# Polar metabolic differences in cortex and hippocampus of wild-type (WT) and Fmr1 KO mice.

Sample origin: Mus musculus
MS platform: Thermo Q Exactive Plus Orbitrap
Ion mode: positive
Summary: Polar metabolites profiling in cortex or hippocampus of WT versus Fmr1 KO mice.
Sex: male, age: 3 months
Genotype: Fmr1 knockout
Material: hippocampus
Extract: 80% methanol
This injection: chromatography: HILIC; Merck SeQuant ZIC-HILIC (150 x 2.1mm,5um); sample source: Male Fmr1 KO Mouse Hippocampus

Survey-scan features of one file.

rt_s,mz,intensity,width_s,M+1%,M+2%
22,144.982,4.1e6,6,-,-
23,146.980,1.8e6,9,-,-
28,104.107,1.4e6,13,-,-
38,158.096,4.9e6,7,-,-
38,144.982,4.2e6,7,4,-
38,278.038,6.5e5,6,-,-
45,113.108,1.0e6,29,-,-
56,74.097,5.9e6,34,-,-
56,104.107,2.4e6,6,6,-
56,86.097,1.2e6,15,6,-
63,98.985,1.2e6,16,-,-
73,144.982,1.3e7,6,4,46
73,158.096,7.1e6,7,11,-
73,172.112,6.6e5,15,13,-
75,74.097,8.3e6,13,-,-
75,88.076,4.0e6,13,-,-
75,157.079,2.2e6,7,6,6
75,103.956,1.1e6,12,-,-
75,100.112,7.5e5,16,-,-
76,155.154,2.4e6,7,-,-
76,215.154,2.2e6,13,13,-
76,185.111,1.1e6,13,-,-
76,111.092,7.0e5,15,-,-
79,130.159,9.5e6,32,8,-
79,98.985,1.1e6,19,-,-
80,158.096,5.2e6,9,-,-
80,157.079,2.7e6,7,8,-
80,171.113,2.2e6,50,-,-
80,104.107,1.9e6,12,-,-
80,86.097,1.2e6,12,-,-
80,168.069,8.2e5,10,-,-
85,836.543,1.2e7,12,52,17
85,599.503,2.5e6,10,46,11
85,887.563,1.7e6,10,54,18
85,625.519,1.6e6,10,49,-
85,577.519,1.5e6,10,47,8
85,728.603,1.2e6,22,45,12
85,726.587,7.9e5,12,48,-
85,876.559,6.9e5,12,48,15
85,808.559,6.9e5,10,48,17
85,710.592,6.9e5,22,43,13
85,902.575,6.2e5,10,46,-
85,92.949,6.1e5,10,-,-
86,663.453,7.9e6,12,45,11
86,627.534,7.8e6,10,45,11
86,904.590,2.9e6,10,48,15
86,485.290,2.0e6,13,33,6
86,680.480,1.8e6,12,45,13
86,788.543,1.6e6,12,44,-
86,502.316,1.5e6,12,32,8
86,762.528,1.4e6,12,44,14
86,812.543,1.3e6,10,45,30
88,790.558,3.3e6,14,45,13
88,353.196,7.6e5,16,19,-
88,312.326,6.3e5,20,21,-
91,366.139,6.0e6,23,14,2
92,731.605,1.3e6,36,47,13
92,699.245,6.3e5,10,36,-
92,734.569,6.2e5,32,45,10
92,773.945,6.1e5,10,91,-
93,449.348,6.5e5,12,25,-
95,393.286,6.3e6,26,22,3
96,657.234,1.5e7,13,29,8
96,338.341,6.8e5,20,27,-
98,376.259,5.0e6,26,23,3
98,919.492,2.5e6,17,85,-
98,284.295,5.9e5,30,20,-
105,258.243,8.6e6,23,15,1
105,272.258,6.4e5,24,18,-
106,524.371,1.1e6,32,31,-
108,144.982,1.6e6,7,-,-
108,292.202,9.8e5,17,16,-
108,370.258,7.0e5,13,22,-
108,146.980,6.7e5,7,-,-
109,113.060,7.2e5,22,-,-
109,200.201,6.6e5,17,-,-
111,255.159,1.1e6,10,16,-
111,172.115,1.1e6,12,9,-
111,522.355,6.9e5,27,31,-
111,228.232,6.0e5,26,18,-
112,496.340,6.1e6,23,26,5
112,233.117,1.1e6,10,15,-
112,251.128,9.3e5,10,13,-
113,163.112,9.9e5,14,13,-
113,123.081,8.5e5,20,13,-
115,290.269,6.2e6,17,17,1
115,149.023,1.7e6,20,9,-
115,288.253,6.9e5,19,20,-
118,144.982,3.9e6,6,-,-
118,146.980,1.7e6,6,-,-
119,226.180,7.0e6,9,13,-
119,244.191,2.5e6,9,12,-
119,198.185,5.9e5,10,-,-
122,548.540,1.6e6,7,37,7
122,212.164,1.0e6,7,-,-
122,659.240,7.4e5,7,-,-
124,274.092,7.6e6,9,12,1
124,292.102,3.2e6,9,12,-
124,239.139,2.1e6,9,11,6
124,239.149,1.5e6,7,10,9
